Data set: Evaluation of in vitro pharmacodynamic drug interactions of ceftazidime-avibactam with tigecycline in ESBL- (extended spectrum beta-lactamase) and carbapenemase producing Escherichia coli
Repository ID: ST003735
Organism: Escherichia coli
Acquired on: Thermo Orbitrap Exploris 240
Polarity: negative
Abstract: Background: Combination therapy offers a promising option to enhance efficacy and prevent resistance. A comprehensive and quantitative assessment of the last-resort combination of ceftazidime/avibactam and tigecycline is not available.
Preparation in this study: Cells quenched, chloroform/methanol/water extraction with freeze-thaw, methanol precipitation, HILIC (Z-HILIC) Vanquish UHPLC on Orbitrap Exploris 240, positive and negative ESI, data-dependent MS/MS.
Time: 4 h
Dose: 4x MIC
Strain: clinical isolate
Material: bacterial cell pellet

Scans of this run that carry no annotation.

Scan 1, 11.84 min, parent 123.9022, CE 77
71.9603[0.08]
80.8907[0.07]
95.9278[0.07]
123.9024[1.00]

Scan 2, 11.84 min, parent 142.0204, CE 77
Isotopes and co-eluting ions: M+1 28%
50.9388[0.16]
59.0140[0.88]
60.0173[1.00]
129.0902[0.18]

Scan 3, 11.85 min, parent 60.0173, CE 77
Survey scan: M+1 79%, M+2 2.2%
60.0173[1.00]

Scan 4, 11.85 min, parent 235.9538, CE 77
59.0140[1.00]
62.1696[0.27]
91.3851[0.24]
107.2385[0.26]
145.5845[0.27]
163.4654[0.33]

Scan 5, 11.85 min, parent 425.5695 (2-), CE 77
118.5643[0.85]
128.7392[1.00]
205.7716[0.95]
253.6900[0.90]
463.4219[0.95]

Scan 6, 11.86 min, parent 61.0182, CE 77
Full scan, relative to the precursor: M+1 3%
61.0182[1.00]

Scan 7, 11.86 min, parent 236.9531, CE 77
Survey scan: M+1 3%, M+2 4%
52.3445[0.04]
53.8792[0.05]
59.0140[0.06]
63.2558[0.05]
99.9259[0.34]
116.9287[1.00]
135.5226[0.04]

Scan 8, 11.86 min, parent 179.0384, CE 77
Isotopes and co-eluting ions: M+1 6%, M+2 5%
119.5485[1.00]
135.8944[0.96]
144.9790[0.98]

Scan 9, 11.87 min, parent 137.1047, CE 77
58.8918[0.09]
94.9808[0.19]
99.9265[0.29]
137.1049[1.00]

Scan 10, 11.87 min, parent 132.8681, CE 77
64.9568[0.07]
71.0141[0.13]
115.0042[0.10]
132.8683[1.00]

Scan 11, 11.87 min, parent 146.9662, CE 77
45.9936[0.03]
61.9885[1.00]

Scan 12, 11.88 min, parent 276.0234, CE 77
117.9281[0.38]
168.9935[1.00]
171.0091[0.53]
185.0252[0.37]

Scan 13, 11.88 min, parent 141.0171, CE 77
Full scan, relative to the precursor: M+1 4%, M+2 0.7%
59.0139[1.00]

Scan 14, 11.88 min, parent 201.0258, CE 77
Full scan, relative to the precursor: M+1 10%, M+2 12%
59.0139[1.00]
157.0364[0.08]
188.9325[0.03]
201.0272[0.04]

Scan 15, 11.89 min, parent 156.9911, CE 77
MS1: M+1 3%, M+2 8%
59.0140[1.00]
59.4495[0.07]
117.3812[0.07]

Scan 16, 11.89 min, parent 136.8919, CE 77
99.9264[0.12]
136.8921[1.00]

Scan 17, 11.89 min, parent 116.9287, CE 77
73.0297[1.00]
99.0090[0.08]
99.9260[0.05]
116.9288[0.13]

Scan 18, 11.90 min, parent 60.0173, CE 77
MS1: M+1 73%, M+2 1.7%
59.0140[0.01]
60.0173[1.00]

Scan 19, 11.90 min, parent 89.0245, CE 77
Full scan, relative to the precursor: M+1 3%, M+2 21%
43.0191[0.46]
89.0246[1.00]

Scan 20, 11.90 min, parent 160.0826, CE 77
98.0628[0.97]
116.9082[0.27]
142.0516[0.30]
160.0829[1.00]

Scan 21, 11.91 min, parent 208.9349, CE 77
67.2759[0.88]
70.4259[1.00]
132.2213[0.92]
154.5676[0.83]
187.3714[0.78]
205.4386[0.83]

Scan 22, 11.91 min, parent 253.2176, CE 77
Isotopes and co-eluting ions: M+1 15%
141.1710[0.21]
253.2176[1.00]

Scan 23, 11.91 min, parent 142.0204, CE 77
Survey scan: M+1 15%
41.0281[0.20]
59.0140[0.99]
60.0173[1.00]
88.1051[0.19]

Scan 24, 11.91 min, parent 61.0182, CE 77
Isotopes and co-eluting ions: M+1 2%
61.0182[1.00]

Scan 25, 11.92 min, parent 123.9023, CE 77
53.0195[0.08]
94.0303[0.09]
123.9021[1.00]

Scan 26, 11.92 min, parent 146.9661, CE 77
45.9935[0.03]
61.9885[1.00]

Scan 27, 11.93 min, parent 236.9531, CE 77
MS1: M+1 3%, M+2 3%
59.0137[0.06]
95.9277[0.04]
99.9259[0.32]
116.9287[1.00]
139.0015[0.20]

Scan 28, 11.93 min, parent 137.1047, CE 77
76.9705[0.13]
94.9810[0.18]
99.9260[0.30]
137.1049[1.00]

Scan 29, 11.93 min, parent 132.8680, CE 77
64.4408[0.09]
86.6029[0.09]
101.3515[0.09]
115.0041[0.21]
123.3993[0.08]
124.4477[0.08]
132.8679[1.00]

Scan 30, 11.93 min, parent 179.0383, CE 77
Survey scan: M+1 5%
65.5980[1.00]
75.8136[0.91]
83.4737[0.87]
127.6263[1.00]

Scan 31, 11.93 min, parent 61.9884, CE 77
45.9935[0.06]
61.9885[1.00]

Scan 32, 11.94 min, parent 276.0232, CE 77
51.0695[0.46]
111.9474[0.49]
168.9931[1.00]
171.0083[0.80]
195.8651[0.51]

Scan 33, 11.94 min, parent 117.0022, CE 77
73.0296[1.00]
99.0089[0.10]

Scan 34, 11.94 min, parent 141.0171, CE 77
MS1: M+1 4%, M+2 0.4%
59.0139[1.00]

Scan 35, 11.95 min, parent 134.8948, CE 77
91.0058[0.01]
99.9260[0.14]
134.8949[1.00]

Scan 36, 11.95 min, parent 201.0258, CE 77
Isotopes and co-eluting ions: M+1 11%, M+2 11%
59.0139[1.00]
79.2897[0.03]
96.7641[0.04]
131.7836[0.04]
157.0362[0.12]
201.0254[0.06]

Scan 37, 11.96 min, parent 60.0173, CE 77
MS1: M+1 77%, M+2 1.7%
60.0173[1.00]

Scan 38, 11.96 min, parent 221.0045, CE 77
74.0241[0.13]
139.0015[1.00]
151.8770[0.12]
195.9774[0.13]

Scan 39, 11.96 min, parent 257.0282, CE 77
54.9445[0.12]
73.0296[0.27]
117.0195[1.00]
219.9570[0.13]

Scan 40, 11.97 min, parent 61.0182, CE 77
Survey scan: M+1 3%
61.0182[1.00]
